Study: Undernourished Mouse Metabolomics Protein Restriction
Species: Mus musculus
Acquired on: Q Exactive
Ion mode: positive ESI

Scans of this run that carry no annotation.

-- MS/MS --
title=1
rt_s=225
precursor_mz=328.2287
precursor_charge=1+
mass/charge  INTENSITY
70.066       100
215.142      23
86.098       20
328.228      16
72.082       16
116.072      13
229.158      13
183.152      9
211.147      8
169.136      5
197.131      5
185.168      4
213.163      3

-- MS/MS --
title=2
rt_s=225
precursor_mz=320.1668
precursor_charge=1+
mass/charge  INTENSITY
120.083      100
116.072      100
70.066       73
86.098       52
177.105      37
143.120      34
113.072      23
150.061      15
104.054      13
161.076      13
171.115      12
56.051       11
127.089      11
205.099      9

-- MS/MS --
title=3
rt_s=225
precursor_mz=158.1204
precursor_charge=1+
mass/charge  INTENSITY
112.114      100
56.051       47
86.098       46
158.120      42
69.071       31
55.936       26
102.056      24
128.953      22
97.066       19
135.948      11
72.938       11
146.964      11
70.066       10
130.067      8

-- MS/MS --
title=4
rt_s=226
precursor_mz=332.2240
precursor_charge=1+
mass/charge  INTENSITY
72.082       100
173.131      93
201.127      65
74.061       60
86.098       43
128.109      30
259.195      19
233.153      19
203.131      18
101.072      17
187.148      17
132.104      13
139.114      12
121.103      11

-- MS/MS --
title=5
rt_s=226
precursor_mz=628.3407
mass/charge  INTENSITY
70.066       100
415.225      73
155.084      23
72.082       17
127.089      16
86.098       14
284.128      14
186.126      7
84.046       6
197.132      6
243.138      6
141.105      6
102.057      5
187.074      5

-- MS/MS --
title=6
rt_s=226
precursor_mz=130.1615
mass/charge  INTENSITY
130.161      100
88.113       57
74.025       18
84.046       8
84.082       8
57.071       7
87.005       7
74.098       6
85.066       3
78.000       2
86.098       2
102.093      1
67.055       1
113.966      1

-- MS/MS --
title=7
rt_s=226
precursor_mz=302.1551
mass/charge  INTENSITY
159.094      100
72.082       59
285.128      54
132.083      48
70.066       39
86.098       34
143.120      27
114.057      24
170.063      22
116.073      21
130.067      18
171.115      15
302.153      13
144.083      13

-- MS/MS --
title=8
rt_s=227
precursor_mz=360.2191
mass/charge  INTENSITY
70.066       100
72.082       59
86.098       42
120.083      23
229.122      21
245.132      18
213.127      16
217.137      15
116.073      14
201.127      13
84.046       12
243.138      9
132.104      9
102.056      7

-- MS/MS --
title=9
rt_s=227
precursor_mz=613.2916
mass/charge  INTENSITY
462.274      100
126.024      66
480.285      65
70.066       40
498.296      38
337.258      37
209.136      24
319.245      17
516.303      17
86.098       16
159.119      13
199.151      13
72.082       13
145.103      11

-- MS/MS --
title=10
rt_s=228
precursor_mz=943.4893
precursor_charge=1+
mass/charge  INTENSITY
70.066       100
155.084      58
284.128      54
730.372      39
127.089      29
72.082       24
86.098       17
397.214      12
102.056      12
256.133      9
369.218      9
709.393      8
186.126      7
496.283      7

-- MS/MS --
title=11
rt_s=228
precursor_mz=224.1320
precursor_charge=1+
mass/charge  INTENSITY
224.131      100
93.071       62
165.057      37
121.067      21
79.055       21
91.056       19
58.066       14
60.082       9
119.051      8
105.046      5
95.051       5
200.976      5
155.977      5
177.959      3

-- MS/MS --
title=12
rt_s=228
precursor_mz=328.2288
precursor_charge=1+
mass/charge  INTENSITY
70.066       100
169.136      16
215.142      15
197.131      14
328.228      13
86.098       11
72.082       10
211.147      7
183.152      6
116.073      5
229.158      3
231.172      3

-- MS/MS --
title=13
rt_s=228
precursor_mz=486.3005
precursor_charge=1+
mass/charge  INTENSITY
70.066       100
215.142      67
86.098       46
302.176      20
72.082       10
157.100      9
284.166      9
185.131      8
157.136      7
185.095      7
468.288      6
60.046       5
110.073      4
486.299      4

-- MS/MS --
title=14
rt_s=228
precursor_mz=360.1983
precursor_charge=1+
mass/charge  INTENSITY
70.066       100
72.082       34
86.098       29
120.083      25
245.132      18
217.137      17
116.072      13
213.127      12
229.121      9
360.198      8
201.127      7
84.046       6
243.138      6
132.104      4

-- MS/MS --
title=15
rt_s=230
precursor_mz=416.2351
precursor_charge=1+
mass/charge  INTENSITY
416.234      100
216.126      73
123.119      41
202.111      41
159.068      33
81.071       33
84.082       29
99.046       26
86.098       26
115.041      21
145.051      18
102.093      18
72.082       13
103.040      10

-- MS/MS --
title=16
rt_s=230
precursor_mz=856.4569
mass/charge  INTENSITY
70.066       100
155.084      62
284.128      56
643.339      56
86.098       31
127.089      27
72.082       24
397.214      17
102.057      11
256.133      11
84.046       8
186.127      8
496.284      8
369.218      8

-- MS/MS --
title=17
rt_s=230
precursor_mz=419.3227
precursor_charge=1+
mass/charge  INTENSITY
149.026      100
71.087       96
57.071       54
85.102       50
86.098       21
70.066       17
72.082       16
127.150      7
120.082      7
84.082       5
121.030      4
113.965      3
55.055       3
74.061       3

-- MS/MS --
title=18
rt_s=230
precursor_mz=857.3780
mass/charge  INTENSITY
70.066       100
86.098       55
155.084      55
284.128      40
643.339      31
644.342      26
72.082       25
127.089      22
84.046       16
173.131      14
102.057      13
397.214      13
285.132      10
115.052      10

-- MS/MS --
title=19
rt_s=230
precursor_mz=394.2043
mass/charge  INTENSITY
72.082       100
86.098       81
185.168      34
120.083      19
229.122      19
201.127      17
213.163      11
70.066       10
84.046       9
55.055       8
166.089      8
102.057      7
175.122      7
277.122      5

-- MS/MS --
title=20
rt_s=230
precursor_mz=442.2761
mass/charge  INTENSITY
442.276      100
206.121      90
72.082       80
107.051      67
70.066       38
86.098       23
102.093      16
215.142      15
205.136      15
120.083      13
84.082       11
149.062      10
123.119      7
425.250      7

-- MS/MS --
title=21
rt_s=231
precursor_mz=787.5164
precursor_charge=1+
mass/charge  INTENSITY
787.516      100
86.098       68
72.082       50
70.066       25
185.168      22
213.163      15
175.122      12
116.073      8
171.079      6
270.149      6
156.115      5
230.117      5
189.090      5
158.095      5

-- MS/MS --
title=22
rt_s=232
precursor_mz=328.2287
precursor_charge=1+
mass/charge  INTENSITY
70.066       100
169.136      23
197.132      17
328.228      15
72.082       14
86.098       11
116.072      10
215.143      10
183.152      6
229.158      4
211.147      3
231.174      2

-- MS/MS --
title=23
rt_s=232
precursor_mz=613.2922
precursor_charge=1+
mass/charge  INTENSITY
462.274      100
126.024      63
480.285      57
498.296      38
337.258      34
70.066       25
516.307      20
209.136      18
319.248      16
157.103      14
227.147      13
199.151      13
213.167      13
208.067      12

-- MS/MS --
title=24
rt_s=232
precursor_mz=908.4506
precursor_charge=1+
mass/charge  INTENSITY
70.066       100
506.269      91
136.078      45
84.046       30
233.132      29
181.064      26
72.082       24
389.186      19
228.137      19
261.128      15
101.072      14
60.045       13
183.116      12
229.121      11

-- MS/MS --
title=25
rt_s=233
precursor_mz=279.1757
mass/charge  INTENSITY
86.098       100
149.026      19
120.083      18
69.071       10
219.060      9
279.175      6
201.050      6
166.089      5

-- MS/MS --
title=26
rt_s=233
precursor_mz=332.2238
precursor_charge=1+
mass/charge  INTENSITY
173.131      100
86.098       88
201.126      36
60.045       23
128.109      15
87.057       11
69.071       7
132.104      6
259.195      4
72.082       3
105.067      3
203.131      3
139.114      2

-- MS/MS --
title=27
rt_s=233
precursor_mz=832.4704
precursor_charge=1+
mass/charge  INTENSITY
832.469      100
72.082       70
169.100      34
159.094      34
131.084      23
86.098       23
84.082       22
159.079      22
102.056      17
240.139      15
70.066       14
130.089      12
201.090      10
141.104      10

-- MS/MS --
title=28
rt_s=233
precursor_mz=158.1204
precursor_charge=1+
mass/charge  INTENSITY
112.114      100
56.051       50
86.098       43
102.056      25
69.071       20
158.120      20
55.936       18
128.953      16
70.066       11
146.964      8
72.938       7
130.067      7
130.125      6
135.948      6

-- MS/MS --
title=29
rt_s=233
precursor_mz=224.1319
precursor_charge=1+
mass/charge  INTENSITY
224.131      100
93.071       70
165.057      46
121.067      25
79.055       24
91.056       19
58.066       15
60.082       10
119.051      9
95.051       7
155.977      5
200.975      5
141.961      3
103.056      3

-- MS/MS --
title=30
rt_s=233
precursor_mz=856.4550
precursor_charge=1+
mass/charge  INTENSITY
70.066       100
155.084      62
643.339      60
284.128      54
127.089      29
86.098       23
72.082       22
397.213      18
102.057      11
256.133      10
496.284      10
369.217      9
186.126      8
610.328      8

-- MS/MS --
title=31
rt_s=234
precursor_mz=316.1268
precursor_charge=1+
mass/charge  INTENSITY
234.152      100
148.078      16
192.141      15
216.141      13
176.110      11
316.126      8
102.093      8
59.050       7
188.110      5
150.094      5
86.098       4
72.082       4
203.131      4
81.071       3

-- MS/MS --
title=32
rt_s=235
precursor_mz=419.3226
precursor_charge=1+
mass/charge  INTENSITY
71.087       100
149.026      92
57.071       52
85.102       45
86.098       22
72.082       16
70.066       14
188.074      8
120.083      6
127.150      6
130.067      5
110.073      5
121.031      5
205.100      4

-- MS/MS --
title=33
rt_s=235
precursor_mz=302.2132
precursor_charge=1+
mass/charge  INTENSITY
86.098       100
143.120      71
171.116      22
75.057       14
132.104      14
69.071       9
72.082       9
159.094      6
70.066       6
285.127      4
170.063      4
120.083      3
132.083      2

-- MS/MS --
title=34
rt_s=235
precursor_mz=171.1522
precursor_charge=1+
mass/charge  INTENSITY
72.046       100
171.152      98
89.072       90
83.087       37
55.055       30
86.098       16
148.979      14
111.082      10
72.082       9
69.071       7
130.968      5
111.045      5
107.087      5
153.094      5

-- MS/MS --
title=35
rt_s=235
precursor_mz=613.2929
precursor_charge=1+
mass/charge  INTENSITY
462.274      100
126.024      77
480.286      61
498.295      53
337.257      41
516.305      25
209.137      25
319.247      23
70.066       21
227.147      19
86.098       18
199.152      16
208.067      15
159.119      15

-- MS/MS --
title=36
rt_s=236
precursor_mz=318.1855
mass/charge  INTENSITY
86.098       100
188.074      38
205.100      31
146.062      17
318.186      16
234.152      13
69.071       11
159.115      5
236.158      4
72.082       4
159.094      3
118.067      3
148.078      3
144.083      3

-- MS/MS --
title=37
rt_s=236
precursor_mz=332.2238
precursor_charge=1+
mass/charge  INTENSITY
173.131      100
86.098       81
201.126      34
60.045       20
128.109      12
87.057       10
69.071       8
72.082       7
132.104      6
259.194      4
203.131      4
105.067      4
121.103      3
139.114      3

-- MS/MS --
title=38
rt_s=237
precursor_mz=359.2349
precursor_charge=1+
mass/charge  INTENSITY
86.098       100
200.142      83
228.138      35
155.120      22
141.104      16
183.116      12
69.071       11
87.057       8
96.082       7
132.104      6
98.025       5
72.082       4
138.093      4
325.181      4

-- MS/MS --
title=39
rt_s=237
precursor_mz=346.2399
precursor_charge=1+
mass/charge  INTENSITY
187.147      100
86.098       64
215.142      42
74.061       28
101.073      23
142.125      12
56.050       8
69.071       6
84.046       6
143.120      6
58.066       4
72.082       4
124.114      3
70.066       3

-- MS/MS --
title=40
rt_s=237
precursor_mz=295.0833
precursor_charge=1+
mass/charge  INTENSITY
295.082      100
126.024      61
212.008      37
58.996       36
108.013      27
86.991       17
142.071      17
86.007       6
193.997      4
102.093      2
113.031      2
84.082       2
81.071       2
130.034      2

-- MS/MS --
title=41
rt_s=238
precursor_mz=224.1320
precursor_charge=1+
mass/charge  INTENSITY
224.132      100
93.071       69
165.057      37
121.067      27
79.055       23
91.056       18
58.066       12
60.082       9
119.051      6
105.046      4
155.977      4
95.051       4
200.976      4
159.971      3

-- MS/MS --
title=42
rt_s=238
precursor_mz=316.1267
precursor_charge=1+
mass/charge  INTENSITY
234.152      100
86.098       41
102.093      32
157.136      17
109.103      16
148.078      14
192.141      12
176.110      11
203.130      10
185.132      10
216.142      9
81.071       9
316.126      8
69.071       6

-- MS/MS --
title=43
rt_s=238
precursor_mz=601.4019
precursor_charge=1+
mass/charge  INTENSITY
86.098       100
601.402      73
201.126      43
70.066       25
229.122      21
84.082       17
147.115      14
342.207      13
130.088      12
72.082       10
129.104      10
260.200      7
141.105      5
84.046       4

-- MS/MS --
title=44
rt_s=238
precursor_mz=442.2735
mass/charge  INTENSITY
72.082       100
86.098       52
214.122      43
116.072      19
327.208      16
70.066       16
299.213      15
229.158      10
87.056       5
186.126      5
115.052      4
55.055       4
442.276      3
107.051      3

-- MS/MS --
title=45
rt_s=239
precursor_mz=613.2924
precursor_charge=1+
mass/charge  INTENSITY
462.274      100
126.024      66
480.284      61
498.296      42
337.257      31
516.306      22
319.247      20
70.066       20
209.136      19
208.067      16
199.152      15
227.147      14
159.119      14
213.167      13

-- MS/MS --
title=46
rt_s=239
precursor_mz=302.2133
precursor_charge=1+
mass/charge  INTENSITY
86.098       100
143.120      66
171.115      23
132.104      12
75.057       10
69.071       6

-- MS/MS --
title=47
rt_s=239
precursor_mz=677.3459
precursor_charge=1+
mass/charge  INTENSITY
86.098       100
189.090      93
217.085      74
126.057      58
60.045       49
102.056      49
84.046       48
528.237      43
154.052      40
415.151      31
173.131      29
171.079      28
70.066       26
433.161      23

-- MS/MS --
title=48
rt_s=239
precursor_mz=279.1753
mass/charge  INTENSITY
120.083      100
86.098       40
149.026      26
219.060      13
279.174      8
201.050      7
103.056      4
166.089      2
69.071       2
132.104      2

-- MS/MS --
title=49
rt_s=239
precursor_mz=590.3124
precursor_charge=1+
mass/charge  INTENSITY
86.098       100
84.046       57
102.057      31
173.131      27
60.045       25
328.118      20
441.204      20
201.126      19
241.085      15
413.209      14
346.129      13
231.101      12
70.066       11
167.084      11

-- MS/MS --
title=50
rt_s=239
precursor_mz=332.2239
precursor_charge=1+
mass/charge  INTENSITY
173.131      100
86.098       81
201.126      39
60.045       21
128.109      11
87.057       10
259.194      8
132.104      7
69.071       7
203.131      6
72.082       4
139.114      4
121.103      3
219.138      3

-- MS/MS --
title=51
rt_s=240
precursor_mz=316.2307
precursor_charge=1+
mass/charge  INTENSITY
86.098       100
157.136      51
234.152      35
185.131      27
102.093      20
69.071       7
192.141      6
123.119      5
109.103      5
216.142      5
81.071       5
132.104      5
148.078      3
176.109      3

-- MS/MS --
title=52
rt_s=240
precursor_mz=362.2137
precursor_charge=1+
mass/charge  INTENSITY
70.066       100
120.083      35
215.142      34
362.212      16
245.133      12
72.082       10
86.098       10
217.138      10
116.072      5
104.054      5
56.051       3
169.136      3
61.012       3
155.120      3

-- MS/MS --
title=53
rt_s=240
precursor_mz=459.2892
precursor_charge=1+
mass/charge  INTENSITY
86.098       100
72.082       62
231.174      26
229.122      25
201.126      25
183.116      17
84.046       15
102.056      12
70.066       9
138.093      7
342.208      7
156.104      6
243.138      6
324.196      5

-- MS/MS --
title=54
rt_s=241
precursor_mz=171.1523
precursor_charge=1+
mass/charge  INTENSITY
72.045       100
171.152      99
89.072       94
86.098       45
83.087       44
55.055       34
111.082      19
148.979      15
125.098      15
143.120      14
69.071       8
93.071       7
89.941       6
75.056       5

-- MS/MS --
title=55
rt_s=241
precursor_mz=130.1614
mass/charge  INTENSITY
130.161      100
88.113       55
74.025       17
87.005       8
84.082       8
74.097       8
57.071       7
84.046       6
85.066       3
86.098       2
103.056      2
78.000       1
102.093      1

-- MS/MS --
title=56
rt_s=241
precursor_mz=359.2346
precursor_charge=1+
mass/charge  INTENSITY
86.098       100
200.142      54
133.034      27
228.137      26
87.028       15
155.120      13
183.115      12
141.105      10
87.057       9
69.071       7
61.012       7
132.104      7
227.088      5
72.082       5

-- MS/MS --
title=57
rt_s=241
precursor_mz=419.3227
mass/charge  INTENSITY
71.087       100
149.026      84
85.102       48
57.071       47
120.083      27
86.098       19
70.066       11
127.150      8
72.082       7
167.036      4
127.089      3
116.073      3
293.684      3
53.003       3

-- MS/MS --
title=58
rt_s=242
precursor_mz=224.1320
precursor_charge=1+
mass/charge  INTENSITY
224.131      100
93.071       69
165.057      37
121.067      27
79.055       25
91.056       18
58.066       14
60.082       11
119.051      6
95.051       5
105.046      5
53.040       4
155.977      4
113.965      3

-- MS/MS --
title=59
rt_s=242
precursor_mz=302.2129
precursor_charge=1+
mass/charge  INTENSITY
86.098       100
143.120      83
171.115      32
75.056       14
132.104      14
69.071       5
72.082       4
189.126      3
159.094      2
256.119      2

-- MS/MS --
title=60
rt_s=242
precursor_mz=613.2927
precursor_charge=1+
mass/charge  INTENSITY
462.274      100
126.024      70
480.285      57
498.296      43
337.258      39
209.136      26
319.246      20
516.306      19
159.119      15
70.066       15
227.147      14
208.067      13
199.152      12
105.071      10

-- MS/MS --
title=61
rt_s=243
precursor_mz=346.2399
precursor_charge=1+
mass/charge  INTENSITY
187.147      100
86.098       73
215.143      45
74.061       29
101.072      20
56.051       10
142.125      9
72.082       8
58.066       6
143.120      5
132.104      5
233.153      5
126.130      4
84.046       4

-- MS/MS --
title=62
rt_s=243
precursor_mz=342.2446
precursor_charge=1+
mass/charge  INTENSITY
70.066       100
183.152      24
86.098       23
211.147      19
229.158      19
342.243      12
69.071       3
245.189      2
116.073      2

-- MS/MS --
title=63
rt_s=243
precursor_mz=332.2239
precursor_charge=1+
mass/charge  INTENSITY
173.131      100
86.098       93
201.126      45
60.045       21
87.057       12
128.109      10
132.104      8
259.194      7
203.131      5
121.103      4
139.114      4
69.071       4
72.082       3
245.190      2

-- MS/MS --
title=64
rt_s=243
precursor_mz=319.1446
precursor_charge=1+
mass/charge  INTENSITY
125.098      100
81.071       36
143.109      29
107.087      26
85.030       26
113.025      17
86.098       13
141.020      11
69.071       9
72.082       9
159.031      8
73.030       7
160.097      6
188.073      5

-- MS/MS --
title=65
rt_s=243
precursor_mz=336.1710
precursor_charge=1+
mass/charge  INTENSITY
125.098      100
86.098       75
143.109      64
81.071       30
120.083      26
319.143      22
85.030       20
107.087      19
113.025      15
166.089      14
171.116      11
141.020      10
69.071       10
223.111      10

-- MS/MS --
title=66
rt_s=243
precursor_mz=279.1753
mass/charge  INTENSITY
149.026      100
120.083      87
86.098       84
219.060      51
201.049      29
279.172      10
173.054      7
166.088      7
57.071       6
69.071       5
95.087       5
204.047      4
67.055       4
124.089      4

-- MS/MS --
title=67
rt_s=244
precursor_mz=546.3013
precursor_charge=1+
mass/charge  INTENSITY
70.066       100
215.142      26
120.083      22
86.098       18
546.300      18
332.167      7
72.082       7
157.099      6
217.136      5
302.176      5
185.095      5
245.132      4
272.164      4
102.056      3

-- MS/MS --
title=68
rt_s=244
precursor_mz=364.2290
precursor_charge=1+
mass/charge  INTENSITY
72.082       100
171.152      41
199.147      29
166.089      8
55.055       7
120.083      7
70.066       5
265.157      3
86.098       3
133.034      2

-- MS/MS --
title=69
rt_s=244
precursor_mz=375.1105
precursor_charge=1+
mass/charge  INTENSITY
375.109      100
133.034      63
243.083      28
87.028       28
86.098       23
149.073      19
61.012       19
85.029       7
132.104      5
215.142      5
281.099      4
188.073      4
87.101       3
84.046       3

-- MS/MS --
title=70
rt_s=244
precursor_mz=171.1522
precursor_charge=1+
mass/charge  INTENSITY
171.152      100
72.045       97
89.072       96
86.098       56
83.087       35
55.055       33
111.082      30
125.098      26
148.979      16
143.120      11
93.071       11
153.093      8
69.071       8
79.055       6

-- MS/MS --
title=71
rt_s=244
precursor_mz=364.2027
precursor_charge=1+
mass/charge  INTENSITY
72.082       100
171.152      36
199.147      31
120.083      10
55.055       8
166.089      5
70.066       5
265.158      3
125.098      3
182.102      3
86.098       3
143.109      3

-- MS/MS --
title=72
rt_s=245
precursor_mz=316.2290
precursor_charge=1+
mass/charge  INTENSITY
86.098       100
157.136      43
185.131      28
234.152      19
132.104      9
69.071       4
192.141      4
148.078      3
139.114      3
109.103      3
216.142      3
203.129      3
203.144      2
245.189      2

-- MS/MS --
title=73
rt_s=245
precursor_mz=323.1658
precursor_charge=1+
mass/charge  INTENSITY
164.073      100
182.084      87
124.078      64
136.078      56
138.093      7
96.082       7
122.062      5
146.062      3
140.072      3
79.055       2
81.071       2

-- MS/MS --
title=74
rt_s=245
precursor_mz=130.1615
mass/charge  INTENSITY
130.161      100
88.113       58
74.025       19
84.082       9
87.005       9
74.098       8
57.071       8
84.046       6
85.066       3
86.098       2
102.093      2
96.011       2
113.965      2
86.007       1

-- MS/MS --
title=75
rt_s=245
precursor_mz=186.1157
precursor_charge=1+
mass/charge  INTENSITY
126.093      100
186.115      26
83.087       21
55.055       10
69.035       8
98.098       4
83.050       3
109.067      3

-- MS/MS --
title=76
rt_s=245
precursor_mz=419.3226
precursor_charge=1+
mass/charge  INTENSITY
149.026      100
71.087       90
57.071       59
85.102       52
120.083      26
86.098       19
72.082       11
70.066       10
127.150      7
110.073      6
121.030      5
167.037      4
159.093      4
188.074      4

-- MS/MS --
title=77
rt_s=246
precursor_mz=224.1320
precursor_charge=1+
mass/charge  INTENSITY
224.131      100
93.071       73
165.057      38
121.067      25
79.055       22
91.056       18
58.066       17
119.051      8
60.082       8
95.051       7
113.966      5
155.977      5
200.975      4
164.073      4

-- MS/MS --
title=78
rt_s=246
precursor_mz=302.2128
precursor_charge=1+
mass/charge  INTENSITY
86.098       100
143.120      67
171.115      27
132.104      12

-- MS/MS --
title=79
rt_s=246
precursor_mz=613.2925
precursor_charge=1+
mass/charge  INTENSITY
462.274      100
126.024      64
480.285      52
498.296      45
337.257      35
209.136      20
319.246      20
516.307      19
227.146      13
199.151      13
208.067      13
107.087      12
213.167      12
159.119      11

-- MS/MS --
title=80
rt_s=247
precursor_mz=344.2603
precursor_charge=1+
mass/charge  INTENSITY
86.098       100
72.082       49
185.168      43
213.163      25
199.184      7
69.071       5
227.179      4
245.189      4
55.055       4
85.030       3

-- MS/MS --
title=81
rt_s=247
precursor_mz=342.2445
mass/charge  INTENSITY
70.066       100
183.152      25
86.098       23
211.147      19
229.158      16
342.243      13
245.190      3
116.072      2

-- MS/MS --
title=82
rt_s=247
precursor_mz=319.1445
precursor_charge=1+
mass/charge  INTENSITY
125.098      100
81.071       37
143.109      27
107.087      23
85.030       22
113.025      16
141.020      14
73.030       10
86.098       9
159.031      9
131.036      8
69.071       7
59.050       5
79.055       4

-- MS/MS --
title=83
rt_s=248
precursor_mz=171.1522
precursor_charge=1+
mass/charge  INTENSITY
72.046       100
89.072       88
171.152      81
83.087       41
55.055       33
111.082      21
125.098      21
86.098       15
93.071       11
107.087      9
69.071       9
148.979      9
89.941       7
107.952      5

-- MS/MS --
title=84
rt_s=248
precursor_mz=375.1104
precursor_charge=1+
mass/charge  INTENSITY
375.109      100
133.034      66
87.028       34
243.083      32
149.073      25
61.012       21
86.098       20
188.073      9
85.030       8
281.099      5
75.027       4
205.100      4
262.121      4
105.002      4

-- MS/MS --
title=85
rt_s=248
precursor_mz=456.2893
mass/charge  INTENSITY
70.066       100
86.098       51
456.288      36
155.084      27
212.106      25
325.193      15
228.138      12
297.196      12
127.088      12
200.143      12
116.073      7
229.158      7
120.083      5
341.223      5

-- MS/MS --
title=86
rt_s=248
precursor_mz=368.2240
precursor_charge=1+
mass/charge  INTENSITY
182.084      100
164.073      86
136.078      31
124.078      28
323.164      5
86.098       4
120.083      3
70.066       3
96.082       3
234.747      2
72.082       2

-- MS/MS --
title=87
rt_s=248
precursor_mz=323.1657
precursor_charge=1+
mass/charge  INTENSITY
164.073      100
182.084      81
136.078      51
124.078      35
96.082       8
79.055       2

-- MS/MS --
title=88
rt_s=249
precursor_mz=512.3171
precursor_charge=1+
mass/charge  INTENSITY
70.066       100
211.147      36
183.152      30
326.213      25
116.072      15
159.115      12
72.082       10
86.098       9
284.165      7
120.083      5
187.111      5
397.250      4
369.254      3
229.158      3

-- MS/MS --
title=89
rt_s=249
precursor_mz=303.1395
mass/charge  INTENSITY
86.098       100
257.132      88
143.120      48
229.137      36
303.138      32
171.116      17
87.101       14
102.057      13
180.104      13
144.123      11
285.127      11
132.104      9
124.077      8
212.111      8

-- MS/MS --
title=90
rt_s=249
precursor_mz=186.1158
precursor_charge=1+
mass/charge  INTENSITY
126.093      100
186.115      35
83.087       30
55.055       13
69.035       10
109.066      8
123.082      5
181.954      4
98.098       4
81.071       4
128.953      3
140.108      3
84.046       3
83.050       3

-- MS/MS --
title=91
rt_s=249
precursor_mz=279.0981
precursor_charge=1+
mass/charge  INTENSITY
279.097      100
149.026      80
219.060      43
123.119      37
206.121      36
86.098       28
120.083      28
201.050      23
81.071       13
67.055       8
57.071       7
140.073      7
173.054      5
58.066       5
